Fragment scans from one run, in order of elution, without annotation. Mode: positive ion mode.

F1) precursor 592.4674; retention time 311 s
592.467 = 9999
279.092 = 2350
219.056 = 1494
441.298 = 1335
149.023 = 795
219.089 = 619
237.063 = 611
177.044 = 493
195.056 = 492
237.104 = 460
522.115 = 457
195.017 = 454
184.072 = 369
279.149 = 364
441.476 = 263
209.082 = 255
124.999 = 227
557.464 = 226

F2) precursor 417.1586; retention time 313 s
353.358 = 9999
417.163 = 3979
279.110 = 1280
216.977 = 988
147.113 = 853
261.112 = 774
353.220 = 721
353.192 = 540
184.077 = 520
236.234 = 442
121.102 = 422
180.959 = 387
59.072 = 295
159.079 = 242
57.074 = 217

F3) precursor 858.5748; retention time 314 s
575.501 = 9999
858.566 = 8661
852.583 = 3161
834.589 = 1482
835.530 = 1276
391.284 = 1186
436.341 = 1084
59.063 = 913
184.073 = 475
800.579 = 252
852.497 = 251

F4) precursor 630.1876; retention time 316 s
299.061 = 9999
355.068 = 5903
297.081 = 5131
612.162 = 3967
223.063 = 2734
371.098 = 2091
595.135 = 1837
373.080 = 1770
225.042 = 1446
630.189 = 1384
341.108 = 643
415.127 = 593
285.008 = 494
571.374 = 341
283.029 = 330
303.023 = 238
227.021 = 226
612.445 = 221

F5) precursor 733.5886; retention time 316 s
701.554 = 9999
184.072 = 4267
675.537 = 2773
733.585 = 880

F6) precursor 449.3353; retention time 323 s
149.023 = 9999
59.063 = 5117
391.285 = 2705
167.033 = 1444
279.161 = 1304
436.341 = 1220
209.080 = 879
191.069 = 581
449.335 = 374

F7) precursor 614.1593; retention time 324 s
608.461 = 9999
614.163 = 4243
299.068 = 3388
391.282 = 2549
184.074 = 2236
357.068 = 1848
301.058 = 1843
523.258 = 1603
297.082 = 1269
478.388 = 1156
223.064 = 1145
355.069 = 1074
300.063 = 999
597.128 = 981
373.092 = 972
436.343 = 928
449.336 = 756
159.079 = 660

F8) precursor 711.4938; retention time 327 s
701.556 = 9999
184.074 = 7861
711.490 = 4472
59.063 = 392
683.546 = 217

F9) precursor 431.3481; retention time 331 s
352.357 = 9999
431.348 = 1842
167.068 = 532
165.091 = 461
57.076 = 341
352.387 = 318
191.147 = 234

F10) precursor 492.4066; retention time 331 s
352.357 = 9999
431.379 = 4150
431.354 = 1748
492.407 = 1248
165.090 = 1068
429.370 = 1042
447.343 = 1034
102.130 = 967
475.291 = 959
166.094 = 599
137.093 = 515
167.068 = 497
151.073 = 481
167.094 = 442
149.023 = 358
289.179 = 333
203.104 = 279
201.125 = 277

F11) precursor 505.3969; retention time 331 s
352.359 = 9999
59.062 = 4973
492.415 = 3859
431.375 = 3689
492.442 = 2384
505.394 = 2292
429.367 = 2208
431.349 = 1570
165.092 = 1328
447.350 = 1011
475.299 = 973
149.021 = 850
429.403 = 793
167.073 = 782
447.336 = 472
193.089 = 354
166.103 = 329
165.112 = 287

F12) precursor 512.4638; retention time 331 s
352.357 = 9999
431.348 = 3415
429.373 = 3310
492.401 = 2351
505.432 = 2253
431.371 = 1451
447.344 = 1442
167.069 = 1348
492.464 = 1334
492.441 = 1246
352.385 = 1194
475.291 = 874
431.398 = 833
419.232 = 739
289.174 = 614
85.032 = 592
166.095 = 509
165.094 = 508

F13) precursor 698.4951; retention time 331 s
677.555 = 9999
184.073 = 7773
698.502 = 2812
512.463 = 1667
352.356 = 1495
431.368 = 915
119.086 = 899
653.445 = 421
429.376 = 400
492.402 = 382
617.176 = 298
677.428 = 281
505.444 = 243
492.447 = 207
678.491 = 204

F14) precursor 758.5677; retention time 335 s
723.539 = 9999
758.566 = 8525
664.465 = 2993
540.471 = 2529
184.073 = 2173

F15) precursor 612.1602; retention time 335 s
149.022 = 9999
237.057 = 7533
297.081 = 5380
279.093 = 5078
195.055 = 5014
177.045 = 4650
612.161 = 4504
195.017 = 3449
299.062 = 3344
219.055 = 3296
355.064 = 3215
121.029 = 1877
595.140 = 1665
173.050 = 1496
237.121 = 1401
223.060 = 850
285.006 = 768
177.008 = 757

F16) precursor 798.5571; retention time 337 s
727.572 = 9999
798.561 = 4189
184.073 = 3752
711.539 = 1676
727.507 = 691
652.466 = 542
391.283 = 456
668.442 = 317
701.558 = 295
528.475 = 273

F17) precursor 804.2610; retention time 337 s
184.073 = 9999
798.562 = 7566
727.573 = 6931
804.261 = 3716
220.177 = 2450
219.174 = 2364
711.539 = 1043
221.180 = 1029
787.534 = 835
391.283 = 556
652.466 = 426
801.979 = 379

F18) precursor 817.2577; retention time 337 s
804.552 = 9999
184.073 = 1345
817.257 = 1197
804.261 = 717
798.561 = 431
219.173 = 426
220.177 = 378
59.062 = 343
727.573 = 300

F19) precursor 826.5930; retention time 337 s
804.551 = 9999
808.582 = 5136
826.589 = 4382
817.256 = 2966
184.073 = 2185
643.466 = 1039
767.463 = 795
804.260 = 581
798.562 = 319
817.557 = 244
727.569 = 227
219.173 = 204

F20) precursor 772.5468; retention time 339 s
754.535 = 9999
766.533 = 3706
184.073 = 2588
772.546 = 1986
749.555 = 1410
721.580 = 1119
690.483 = 528
712.544 = 350
566.492 = 234
692.558 = 225

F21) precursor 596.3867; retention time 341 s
551.326 = 9999
439.203 = 5947
495.264 = 5419
383.144 = 2116
596.382 = 1575
568.346 = 1327
327.077 = 1242
383.173 = 287
551.480 = 253

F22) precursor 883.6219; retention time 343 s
822.477 = 9999
871.624 = 4160
883.626 = 1175

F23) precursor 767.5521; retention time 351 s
767.545 = 9999
578.521 = 3293
184.073 = 1708
626.524 = 577
750.536 = 395
577.517 = 379
708.493 = 366
185.077 = 240
584.502 = 230
551.501 = 219
731.539 = 147
262.052 = 137
756.550 = 121
753.517 = 102
754.519 = 98
749.533 = 97
752.519 = 93
765.100 = 84

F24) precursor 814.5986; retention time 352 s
219.174 = 9999
801.550 = 9862
756.553 = 4504
780.552 = 3613
784.522 = 1280
814.602 = 1199
184.073 = 972
730.535 = 471
788.603 = 305

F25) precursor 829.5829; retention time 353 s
801.548 = 9999
756.551 = 9691
829.580 = 5727
219.175 = 4023
780.549 = 3266
184.073 = 2341
814.606 = 1686
784.526 = 1531
814.534 = 1202
730.533 = 564
631.467 = 285
728.451 = 282
814.666 = 244
788.592 = 229

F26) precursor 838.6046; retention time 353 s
780.551 = 9999
801.549 = 9003
756.551 = 8593
829.578 = 8432
184.073 = 3003
838.606 = 2123
814.598 = 1769
219.175 = 1631
784.522 = 1120
814.527 = 883
829.659 = 735
646.486 = 455
730.528 = 404
814.673 = 281
830.563 = 267
788.620 = 264
811.584 = 231
798.964 = 229

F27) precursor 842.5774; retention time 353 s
842.578 = 9999
780.552 = 9457
801.546 = 6347
829.577 = 5795
756.553 = 5248
184.072 = 3120
838.607 = 1684
59.063 = 1523
814.606 = 773
219.173 = 684
829.671 = 516
784.515 = 488
814.534 = 438
784.542 = 340
820.622 = 302
755.457 = 240
755.532 = 223
788.574 = 203

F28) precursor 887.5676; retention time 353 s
603.532 = 9999
842.571 = 7026
780.549 = 5078
801.544 = 2678
756.553 = 2527
829.572 = 2512
880.580 = 1976
863.617 = 1515
845.615 = 1171
521.507 = 835
838.601 = 797
627.530 = 755
863.555 = 705
520.505 = 572
184.073 = 531
887.557 = 351
814.545 = 314
814.597 = 294

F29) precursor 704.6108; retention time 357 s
184.073 = 9999
185.076 = 4301
686.566 = 1218
702.323 = 790
125.000 = 568
184.960 = 529
86.098 = 243
701.554 = 218

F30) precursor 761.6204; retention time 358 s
757.555 = 9999
703.573 = 5346
184.073 = 3808
185.075 = 310

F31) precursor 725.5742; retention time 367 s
706.536 = 9999
666.480 = 5238
542.488 = 3231
184.073 = 1805

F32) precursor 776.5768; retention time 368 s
756.551 = 9999
776.576 = 5615
184.073 = 5478

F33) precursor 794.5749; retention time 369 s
794.567 = 9999
783.571 = 6850
184.073 = 4816
185.076 = 417

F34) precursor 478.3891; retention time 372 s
413.263 = 9999
88.113 = 5414
478.386 = 2081
301.140 = 692
411.965 = 207

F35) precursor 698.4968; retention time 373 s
681.466 = 9999
413.263 = 8481
119.084 = 6103
698.492 = 5107
478.385 = 2590
301.139 = 541
413.320 = 504
547.396 = 423
656.161 = 268
561.364 = 244
411.951 = 227
135.080 = 212

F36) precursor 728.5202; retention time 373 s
681.466 = 9999
698.493 = 4221
728.514 = 2898
413.263 = 2873
478.383 = 1282
669.497 = 1036
184.072 = 768
547.396 = 570
545.507 = 480
413.324 = 464
669.443 = 453
587.495 = 304
545.452 = 242
146.979 = 216
561.379 = 210

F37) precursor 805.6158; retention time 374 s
805.612 = 9999
184.072 = 9950
746.477 = 2747
622.483 = 2585
782.564 = 1906
621.481 = 555
783.567 = 489
769.470 = 440
745.471 = 424
600.504 = 365
146.981 = 334
645.484 = 283

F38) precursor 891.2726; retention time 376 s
850.245 = 9999
891.273 = 3755
355.069 = 2710
371.100 = 2261
815.208 = 1427
445.118 = 1352
806.564 = 1207
429.085 = 1059
359.026 = 864
299.060 = 727
850.591 = 687
59.063 = 645
373.080 = 536
833.581 = 463
503.104 = 451
519.135 = 313
297.081 = 302
415.125 = 258

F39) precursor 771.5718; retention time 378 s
771.570 = 9999
184.073 = 2448
735.559 = 2230
732.550 = 1849
582.541 = 1067
580.535 = 406
185.076 = 336
581.538 = 318
754.554 = 126
186.077 = 56
734.560 = 52

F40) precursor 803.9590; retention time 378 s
794.567 = 9999
184.073 = 2922
782.564 = 2409
783.568 = 2175
771.569 = 1827
784.572 = 566
621.481 = 315
745.476 = 284

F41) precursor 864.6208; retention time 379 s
828.546 = 9999
806.562 = 4646
794.565 = 2793
769.472 = 1852
807.567 = 1824
645.480 = 1795
804.549 = 1777
783.565 = 1544
782.568 = 1401
184.072 = 1127
808.573 = 787
864.621 = 735
803.590 = 684
771.558 = 405
784.573 = 347
745.477 = 317
621.478 = 296
623.497 = 250

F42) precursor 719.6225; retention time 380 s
184.073 = 9999
717.586 = 3034
185.076 = 1807
186.077 = 695
701.582 = 203

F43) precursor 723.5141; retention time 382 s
720.547 = 9999
184.072 = 8363
720.594 = 4177
723.507 = 1215
185.075 = 939
186.077 = 903
365.267 = 265
125.001 = 233

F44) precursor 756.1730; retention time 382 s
720.549 = 9999
184.072 = 9257
720.589 = 4543
723.506 = 1955
185.076 = 842
359.258 = 679
360.258 = 629
186.076 = 487
364.261 = 454
365.263 = 263
496.340 = 233
582.489 = 224
187.078 = 211

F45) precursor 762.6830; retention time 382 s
184.073 = 9999
185.075 = 3806
186.077 = 3318
760.568 = 1166
187.079 = 577
756.544 = 289
759.139 = 253
720.545 = 244

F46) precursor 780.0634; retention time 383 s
762.576 = 9999
761.573 = 6747
765.530 = 3515
184.072 = 3462
624.501 = 2678
759.566 = 2064
758.561 = 1621
760.571 = 1243
580.534 = 1003
721.474 = 590
185.075 = 480
597.481 = 461
579.527 = 438
186.076 = 335
623.501 = 259

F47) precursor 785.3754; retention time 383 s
184.073 = 9999
782.563 = 7093
185.075 = 1703
186.077 = 944
783.057 = 223

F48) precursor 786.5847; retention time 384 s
786.581 = 9999
184.072 = 3014
185.075 = 896
186.076 = 567
784.568 = 555
782.563 = 248
187.080 = 101
502.321 = 76

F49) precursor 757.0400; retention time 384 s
184.072 = 9999
125.002 = 845
185.078 = 635

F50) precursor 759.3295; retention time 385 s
184.073 = 9999
185.075 = 3164
757.139 = 1865
125.000 = 942
184.959 = 732
184.862 = 411
86.098 = 392
497.340 = 364
496.337 = 310
184.850 = 277
576.504 = 212

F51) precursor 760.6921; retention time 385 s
184.073 = 9999
185.076 = 4121
186.077 = 1943
758.137 = 897
125.000 = 386

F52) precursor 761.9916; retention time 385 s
184.073 = 9999
185.076 = 3622
186.078 = 2295
125.000 = 325
187.080 = 255

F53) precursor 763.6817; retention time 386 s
761.576 = 9999
184.073 = 1601
185.076 = 665
186.077 = 604

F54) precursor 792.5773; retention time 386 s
792.588 = 9999
184.073 = 3571
761.577 = 2695
763.583 = 2189
758.567 = 1461
759.570 = 1214
651.522 = 258
762.578 = 245
784.578 = 238
783.571 = 233
782.568 = 193
185.076 = 174
785.584 = 170
760.572 = 139
186.078 = 112

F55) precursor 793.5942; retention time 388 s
793.591 = 9999
599.501 = 6952
740.520 = 5429
184.073 = 2986
313.273 = 501
759.571 = 462
760.572 = 424
185.075 = 384
782.567 = 382
758.566 = 331
784.577 = 244
785.584 = 213
783.567 = 150

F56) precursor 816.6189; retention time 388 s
758.566 = 9999
793.590 = 5805
184.073 = 2922
808.579 = 638
740.516 = 619
599.500 = 547
809.585 = 344
759.568 = 306
782.565 = 301
810.589 = 277
784.575 = 244
760.571 = 216
804.544 = 215

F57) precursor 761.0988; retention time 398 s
746.567 = 9999
184.073 = 9297
185.076 = 2196
186.077 = 1238
742.539 = 406
601.516 = 306
125.000 = 261

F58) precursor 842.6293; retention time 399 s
796.580 = 9999
784.581 = 8988
184.072 = 2961
842.632 = 1889

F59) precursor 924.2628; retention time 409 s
822.597 = 9999
924.266 = 4277
371.100 = 1324
355.069 = 1139
768.587 = 973
429.085 = 901
184.072 = 782
445.119 = 679
889.229 = 487
359.028 = 373
299.061 = 271

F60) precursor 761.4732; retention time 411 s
184.073 = 9999
185.075 = 3040
759.148 = 1587
125.000 = 614
184.960 = 575
184.850 = 275
497.340 = 269
86.098 = 250
184.864 = 237
757.617 = 234
496.337 = 216
187.039 = 213

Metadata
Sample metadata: run type: pooled QC
Dataset: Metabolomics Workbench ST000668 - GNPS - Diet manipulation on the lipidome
